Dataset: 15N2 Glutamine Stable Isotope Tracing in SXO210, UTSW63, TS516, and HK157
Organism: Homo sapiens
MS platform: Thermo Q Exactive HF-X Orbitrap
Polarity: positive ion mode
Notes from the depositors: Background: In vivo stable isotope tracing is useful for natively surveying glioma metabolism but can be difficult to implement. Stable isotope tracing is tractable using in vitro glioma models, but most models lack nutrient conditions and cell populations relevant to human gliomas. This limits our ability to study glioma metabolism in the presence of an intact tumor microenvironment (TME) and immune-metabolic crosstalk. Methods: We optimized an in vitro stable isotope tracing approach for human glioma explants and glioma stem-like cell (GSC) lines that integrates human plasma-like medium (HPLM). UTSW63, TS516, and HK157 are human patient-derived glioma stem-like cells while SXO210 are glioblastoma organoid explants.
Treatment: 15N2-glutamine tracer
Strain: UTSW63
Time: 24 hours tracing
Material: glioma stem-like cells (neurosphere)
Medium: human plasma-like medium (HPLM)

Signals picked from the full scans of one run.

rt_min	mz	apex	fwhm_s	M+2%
11.31	146.925	5.8e4	121	-
11.31	157.988	2.6e4	48	-
11.31	313.112	2.3e4	25	-
11.31	142.086	2.2e4	9	-
11.33	190.071	3.7e4	14	-
11.33	141.065	3.4e4	9	-
11.33	206.066	3.2e4	52	-
11.33	526.811	2.9e4	18	-
11.33	158.012	2.7e4	47	-
11.33	524.992	2.4e4	11	-
11.33	185.058	2.3e4	42	-
11.33	193.133	2.3e4	14	-
11.33	92.057	2.2e4	12	-
11.33	554.814	2.1e4	15	-
11.33	299.942	1.9e4	6	-
11.35	390.981	3.9e4	9	-
11.35	175.118	2.8e4	20	-
11.35	296.101	2.7e4	27	-
11.35	148.096	2.6e4	13	-
11.35	300.861	2.4e4	23	-
11.37	94.929	1.5e5	195	-
11.37	107.966	3.0e4	16	-
11.37	198.159	1.8e4	8	-
11.39	618.994	3.1e4	12	-
11.41	234.917	2.7e4	57	-
11.41	85.076	2.4e4	22	-
11.41	134.081	1.9e4	9	-
11.41	297.099	1.9e4	18	-
11.41	321.912	1.8e4	20	-
11.43	189.159	1.5e5	16	-
11.43	97.028	5.5e4	12	-
11.43	90.074	4.7e4	13	-
11.43	179.990	2.5e4	14	-
11.43	201.071	2.3e4	25	-
11.43	73.076	2.1e4	68	-
11.45	405.007	1.6e5	13	-
11.45	640.977	3.9e4	11	-
11.45	139.050	3.5e4	48	-
11.45	134.117	2.5e4	52	-
11.45	239.105	1.8e4	12	-
11.47	625.002	5.1e4	11	-
11.47	598.065	3.4e4	8	-
11.47	185.128	2.7e4	15	-
11.47	606.366	1.8e4	40	-
11.49	603.020	8.6e4	12	-
11.49	224.798	5.4e4	20	-
11.49	90.074	3.9e4	5	-
11.49	184.062	2.6e4	26	-
11.49	404.175	2.4e4	43	-
11.51	244.190	2.2e4	9	-
11.51	231.062	1.8e4	7	-
11.53	88.112	5.4e4	105	-
11.53	375.007	5.4e4	33	-
11.53	369.248	3.8e4	27	-
11.53	160.096	2.6e4	52	-
11.53	158.012	2.6e4	14	-
11.53	200.102	1.8e4	27	-
11.53	172.096	1.8e4	23	-
11.54	226.903	3.2e4	55	-
11.54	175.118	3.2e4	5	-
11.54	222.087	2.1e4	12	-
11.56	118.064	3.4e4	8	-
11.56	126.102	2.5e4	7	-
11.56	455.813	2.4e4	25	-
11.56	136.075	2.3e4	8	-
11.56	381.078	2.3e4	11	-
11.56	194.102	1.9e4	23	-
11.56	94.065	1.8e4	7	-
11.58	102.127	6.1e4	25	-
11.58	178.035	2.9e4	55	-
11.58	338.340	2.1e4	16	-
11.60	80.954	2.7e4	13	-
11.60	386.152	2.5e4	16	-
11.60	357.980	2.4e4	18	-
11.60	82.065	2.3e4	8	-
11.60	296.101	2.2e4	16	-
11.62	352.970	2.6e4	19	-
11.62	396.914	2.4e4	18	-
11.64	77.071	3.3e4	37	-
11.64	316.949	3.2e4	28	-
11.64	268.131	2.2e4	25	-
11.64	496.797	2.2e4	9	-
11.64	299.923	1.8e4	18	-
11.66	210.929	2.2e4	14	-
11.68	171.131	2.8e4	16	-
11.68	107.085	2.7e4	95	-
11.68	196.877	2.4e4	19	-
11.68	376.992	2.3e4	12	-
11.70	115.086	1.1e5	20	-
11.70	180.903	4.7e4	34	-
11.70	224.798	4.0e4	8	-
11.70	195.122	3.1e4	7	-
11.70	300.859	2.7e4	44	-
11.70	121.101	2.1e4	9	-
11.70	239.105	2.1e4	11	-
11.70	319.876	1.8e4	11	-
11.72	97.076	3.7e4	66	-
11.74	76.075	3.8e4	23	-
11.74	281.050	3.2e4	39	-
11.74	127.050	2.1e4	14	-
11.74	339.037	1.9e4	15	-
11.76	139.987	4.0e4	6	-
11.76	112.075	3.3e4	13	-
11.76	400.885	3.1e4	18	-
11.76	518.898	2.9e4	21	-
11.76	316.953	2.5e4	25	-
11.76	290.883	2.5e4	56	-
11.76	234.909	2.5e4	18	-
11.76	434.866	2.3e4	21	-
11.76	149.070	1.9e4	8	-
11.78	230.915	3.4e4	11	-
11.78	143.106	2.3e4	21	-
11.80	208.934	5.7e4	46	-
11.80	141.065	2.7e4	26	-
11.82	96.044	6.2e4	20	-
11.82	209.012	4.9e4	30	-
11.82	370.120	2.7e4	94	-
11.82	85.050	2.6e4	30	-
11.82	85.076	2.4e4	13	-
11.82	386.152	1.9e4	20	-
11.84	96.927	2.9e4	26	-
11.84	172.096	2.4e4	12	-
11.84	338.907	2.2e4	12	-
11.86	224.796	6.1e4	12	-
11.86	236.997	2.9e4	9	-
11.86	197.016	2.8e4	23	-
11.86	134.117	2.5e4	11	-
11.86	244.190	1.8e4	12	-
11.88	151.096	3.0e4	34	-
11.88	118.064	2.6e4	8	-
11.88	628.380	2.6e4	20	-
11.88	303.902	2.5e4	15	-
11.88	545.996	2.4e4	25	-
11.88	367.990	2.1e4	13	-
11.88	422.863	1.9e4	11	-
11.88	112.075	1.8e4	11	-
11.90	113.059	2.9e4	13	-
11.90	202.068	2.9e4	25	-
11.90	204.097	1.9e4	16	-
11.92	313.174	2.5e4	18	-
11.92	213.122	2.3e4	12	-
11.92	460.821	2.3e4	14	-
11.92	316.858	2.0e4	9	-
11.93	184.888	3.6e4	32	-
11.93	178.880	3.2e4	26	-
11.93	230.957	2.4e4	43	-
11.93	210.120	2.0e4	20	-
11.93	142.086	1.9e4	8	-
11.93	281.037	1.9e4	21	-
11.95	162.906	6.8e4	19	-
11.95	240.883	2.7e4	28	-
11.95	672.404	2.5e4	9	-
11.95	118.064	2.4e4	14	-
11.95	231.062	2.3e4	21	-
11.95	394.946	2.0e4	16	-
11.97	472.790	2.8e4	22	-
11.97	178.035	2.6e4	9	-
11.97	184.073	2.5e4	7	-
11.99	200.862	6.6e4	22	-
11.99	322.076	3.2e4	34	-
11.99	216.836	3.0e4	27	-
11.99	180.044	2.6e4	14	-
12.01	512.783	2.6e4	18	-
12.01	210.929	2.1e4	16	-
12.01	193.133	1.9e4	8	-
12.03	381.078	3.3e4	16	-
12.05	476.795	3.6e4	9	-
12.05	449.112	3.1e4	23	-
12.05	432.886	2.7e4	20	-
12.05	379.873	2.5e4	12	-
12.05	313.112	2.4e4	34	-
12.05	216.941	2.2e4	33	-
12.05	85.076	2.0e4	22	-
12.07	115.094	3.1e4	32	-
12.07	339.969	2.7e4	90	-
12.07	454.856	2.7e4	65	-
12.07	194.102	2.6e4	14	-
12.07	128.107	2.1e4	8	-
12.09	216.978	2.7e4	29	-
12.09	256.857	2.3e4	28	-
12.11	510.837	3.8e4	23	-
12.11	122.084	3.5e4	9	-
12.11	224.062	3.1e4	43	-
12.11	134.117	2.7e4	30	-
12.11	129.102	2.4e4	15	-
12.11	396.914	2.2e4	9	-
12.11	107.966	1.9e4	6	-
12.11	226.903	1.8e4	8	-
12.13	98.919	2.9e4	57	-
12.13	205.067	2.7e4	14	-
12.13	160.096	2.5e4	37	-
12.13	134.081	2.3e4	18	-
12.13	121.101	1.8e4	7	-
12.15	290.268	3.5e4	29	-
12.15	85.051	2.8e4	18	-
12.15	112.075	2.8e4	8	-
12.15	299.942	2.5e4	16	-
12.15	335.014	2.4e4	21	-
12.15	456.817	2.3e4	29	-
12.15	178.035	2.3e4	29	-
12.15	153.090	1.8e4	12	-
12.17	207.017	1.0e5	256	-
12.17	179.990	2.6e4	35	-
12.17	328.160	2.4e4	14	-
12.17	244.190	1.9e4	5	-
12.17	588.799	1.8e4	6	-
12.19	378.873	3.7e4	8	-
12.19	118.065	3.3e4	42	-
12.19	113.059	2.2e4	16	-
12.19	92.057	2.1e4	26	-
12.19	388.991	1.9e4	19	-
12.21	318.933	2.8e4	8	-
12.21	96.927	2.6e4	8	-
12.21	455.813	2.5e4	30	-
12.21	438.883	2.5e4	75	-
12.21	786.781	2.2e4	12	-
12.21	276.194	1.9e4	32	-
12.23	338.907	3.4e4	42	-
12.23	122.088	2.6e4	22	-
12.23	365.206	2.5e4	63	-
12.23	234.909	1.9e4	9	-
12.25	246.889	3.5e4	9	-
12.25	198.007	2.5e4	15	-
12.25	393.907	2.5e4	13	-
12.25	236.997	2.0e4	8	-
12.27	214.983	6.3e4	91	-
12.27	90.074	5.6e4	14	-
12.27	390.981	3.2e4	74	-
12.27	204.097	2.9e4	25	-
12.27	122.074	2.5e4	22	-
12.27	93.070	2.3e4	15	-
12.28	542.813	3.0e4	25	-
12.28	165.990	2.9e4	30	-
12.28	388.225	1.9e4	90	-
12.28	151.096	1.9e4	7	-
12.28	210.929	1.9e4	12	-
12.30	454.867	3.5e4	26	-
12.30	80.954	2.9e4	30	-
12.30	386.151	2.9e4	13	-
12.30	336.943	2.9e4	29	-
12.30	206.066	2.7e4	18	-
12.30	115.094	2.1e4	16	-
12.32	240.994	2.2e4	47	-
12.32	420.922	1.9e4	15	-
12.34	122.056	5.0e4	21	-
12.34	239.138	2.6e4	15	-
12.34	518.898	2.0e4	19	-
12.34	240.882	2.0e4	9	-
12.36	110.060	3.4e4	27	-
12.36	330.072	3.0e4	5	-
12.36	404.175	2.7e4	46	-
12.36	352.936	2.6e4	15	-
12.36	275.923	2.5e4	11	-
12.36	78.956	2.0e4	15	-
12.38	75.056	5.0e4	14	-
12.38	480.851	2.3e4	23	-
12.40	245.070	3.5e4	25	-
12.40	185.058	3.0e4	25	-
12.40	220.925	3.0e4	57	-
12.40	224.127	2.4e4	12	-
12.40	122.073	2.4e4	6	-
12.40	180.981	2.0e4	11	-
12.40	122.077	1.8e4	13	-
12.42	128.070	7.1e4	20	-
12.42	484.826	6.7e4	166	-
12.42	421.172	4.3e4	35	-
12.42	690.793	2.8e4	23	-
12.42	456.811	2.2e4	16	-
12.42	276.976	1.8e4	8	-
12.44	394.946	2.7e4	14	-
12.44	299.923	2.3e4	34	-
12.44	159.112	2.0e4	6	-
12.44	449.112	2.0e4	19	-
12.44	356.891	2.0e4	21	-
12.46	313.113	2.8e4	20	-
12.46	335.014	2.5e4	14	-
12.46	110.071	2.4e4	14	-
12.46	96.927	1.9e4	11	-
12.46	194.102	1.8e4	12	-
12.46	810.740	1.8e4	12	-
12.48	208.117	1.3e5	262	-
12.48	352.970	3.2e4	28	-
12.48	297.099	2.8e4	40	-
12.48	250.037	2.5e4	16	-
12.48	545.996	2.4e4	20	-
12.48	151.115	2.4e4	12	-
12.50	438.839	7.8e4	43	-
12.50	404.175	3.6e4	6	-
12.50	223.000	2.1e4	12	-
12.50	82.026	2.1e4	12	-
12.50	281.037	1.8e4	13	-
12.50	123.079	1.8e4	12	-
12.52	246.180	1.1e5	13	-
12.52	299.060	3.6e4	98	-
12.52	206.066	3.2e4	14	-
12.52	510.837	3.2e4	21	-
12.52	141.065	3.1e4	11	-
12.52	171.131	3.1e4	49	-
12.52	104.107	2.9e4	33	-
12.54	318.932	2.5e4	8	-
12.54	105.042	1.9e4	25	-
12.56	247.003	3.3e4	32	-
12.56	331.943	2.9e4	30	-
12.58	345.061	4.7e4	9	-
12.58	194.044	3.6e4	11	-
12.58	299.923	3.1e4	12	-
12.60	265.007	3.2e4	11	-
12.60	338.340	2.9e4	53	-
12.60	118.110	2.1e4	28	-
12.60	300.940	2.1e4	20	-
12.60	337.940	2.0e4	19	-
12.60	236.997	1.9e4	16	-
12.60	237.993	1.9e4	8	-
12.60	231.061	1.8e4	9	-
12.62	360.031	1.8e5	9	-
12.62	464.003	6.3e4	6	-
12.62	388.021	5.1e4	9	-
12.62	403.995	4.9e4	12	-
12.62	323.073	4.3e4	12	-
12.62	202.068	3.9e4	41	-
12.62	150.026	3.7e4	56	-
12.62	166.086	3.5e4	50	-
12.62	597.945	3.4e4	5	-
12.62	262.863	3.1e4	33	-
12.62	115.094	3.0e4	18	-
12.62	361.028	3.0e4	7	-
12.62	388.225	2.7e4	26	-
12.62	425.976	2.2e4	6	-
12.64	366.039	1.4e5	11	-
12.64	382.013	8.5e4	12	-
12.64	304.065	6.5e4	9	-
12.64	345.054	5.7e4	7	-
12.64	122.057	4.5e4	20	-
12.64	212.055	4.1e4	8	-
12.64	276.070	4.0e4	11	-
12.64	252.048	3.6e4	36	-
12.64	151.096	2.7e4	33	-
12.64	281.037	2.7e4	7	-
12.64	167.106	1.8e4	8	-
12.66	195.122	4.1e4	19	-
12.66	581.972	3.1e4	11	-
12.66	89.079	2.6e4	11	-
12.66	85.028	2.6e4	55	-
12.66	172.115	2.2e4	25	-
12.67	169.133	3.4e4	58	-
12.67	124.085	3.0e4	98	-
12.67	628.379	2.6e4	30	-
12.67	226.903	2.6e4	12	-
12.67	313.933	2.0e4	15	-
12.69	180.086	3.9e4	78	-
12.69	107.966	2.8e4	6	-
12.69	169.001	2.6e4	23	-
12.69	160.096	2.3e4	12	-
12.69	126.102	2.1e4	12	-
12.69	512.772	2.0e4	6	-
12.69	157.133	1.8e4	23	-
12.71	124.024	4.0e4	48	-
12.71	449.112	3.1e4	15	-
12.71	82.945	3.0e4	35	-
12.71	422.863	2.7e4	36	-
12.71	160.060	2.3e4	8	-
12.71	204.097	2.1e4	8	-
12.71	230.957	1.8e4	11	-
12.73	92.057	2.7e4	16	-
12.73	184.073	2.1e4	8	-
12.75	178.986	6.8e4	15	-
12.75	226.179	4.5e4	34	-
12.75	297.099	2.7e4	6	-
12.75	391.283	2.0e4	11	-
12.77	165.990	3.1e4	27	-
12.77	542.813	2.9e4	33	-
12.77	313.112	2.8e4	41	-
12.77	143.106	2.4e4	13	-
12.77	157.097	2.1e4	12	-
12.79	276.961	6.2e4	37	-
12.79	191.076	5.1e4	9	-
12.79	404.175	3.3e4	11	-
12.79	392.909	2.0e4	13	-
12.79	466.139	1.8e4	7	-
12.81	93.021	3.7e4	63	-
12.81	77.071	3.2e4	37	-
12.81	275.923	2.0e4	18	-
12.81	82.065	2.0e4	18	-
12.83	132.084	2.7e4	36	-
12.83	115.086	2.5e4	6	-
12.83	432.886	2.0e4	14	-
12.83	276.907	1.8e4	5	-
12.85	494.848	3.1e4	34	-
12.85	290.268	3.1e4	22	-
12.85	131.089	2.8e4	29	-
12.85	395.943	2.5e4	16	-
12.87	112.075	3.3e4	12	-
12.87	206.066	3.2e4	8	-
12.87	167.996	3.2e4	30	-
12.87	337.940	2.9e4	28	-
12.87	234.917	2.8e4	35	-
12.87	222.087	2.7e4	9	-
12.87	319.930	2.7e4	15	-
12.87	158.985	2.3e4	14	-
12.87	574.760	2.3e4	8	-
